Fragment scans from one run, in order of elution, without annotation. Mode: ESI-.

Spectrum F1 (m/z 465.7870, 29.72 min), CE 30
60.8730 [26], 70.9409 [26], 91.5755 [100], 101.2751 [25]
106.2058 [26], 112.6855 [29], 192.4327 [33]

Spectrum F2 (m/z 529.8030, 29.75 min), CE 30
68.1996 [25], 73.6035 [27], 75.0905 [26], 91.5727 [100]
105.9719 [28], 221.9476 [36], 291.4719 [30]

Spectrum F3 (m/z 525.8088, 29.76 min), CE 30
219.0317 [72], 222.1702 [66], 451.3292 [69], 470.1775 [100]

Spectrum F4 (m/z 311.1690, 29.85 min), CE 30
78.8783 [4], 174.9546 [7], 183.0108 [9], 311.1685 [100]

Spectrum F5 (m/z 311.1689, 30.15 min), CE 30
62.9877 [2], 80.1152 [3], 83.0954 [3], 145.1147 [3]
174.9549 [6], 183.0108 [9], 311.1686 [100]

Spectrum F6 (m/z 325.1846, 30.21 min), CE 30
53.9908 [3], 152.9323 [4], 183.0099 [8], 278.0367 [4]
279.8564 [15], 325.1842 [100]

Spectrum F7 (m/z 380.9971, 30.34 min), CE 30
53.5172 [26], 55.8260 [29], 91.5733 [100], 105.0505 [35]
138.1559 [34], 203.3594 [34], 267.6534 [34], 317.4221 [37]
360.2887 [39]

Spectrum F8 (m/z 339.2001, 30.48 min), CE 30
53.8489 [5], 61.3003 [5], 83.2037 [5], 91.5722 [6]
91.5773 [12], 125.0328 [5], 147.7311 [6], 183.0108 [8]
339.2004 [100]

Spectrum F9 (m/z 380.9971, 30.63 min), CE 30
95.9674 [63], 184.0976 [64], 234.2456 [67], 342.7135 [100]

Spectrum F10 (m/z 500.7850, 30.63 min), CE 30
56.0518 [70], 130.0238 [92], 137.0220 [88], 255.9159 [100]

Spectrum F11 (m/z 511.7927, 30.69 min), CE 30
114.0098 [79], 170.8374 [100], 304.1440 [97], 371.2749 [89]
460.1689 [95]

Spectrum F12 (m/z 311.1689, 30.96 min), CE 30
72.9059 [3], 118.0293 [3], 139.8343 [3], 158.9764 [4]
174.9546 [6], 183.0112 [12], 300.8752 [4], 311.1685 [100]

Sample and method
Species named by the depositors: Reticulitermes speratus
Instrument: Q Exactive
Sample: isolate: QF_MT552; organism: Reticulitermes speratus; tissue: Queen food
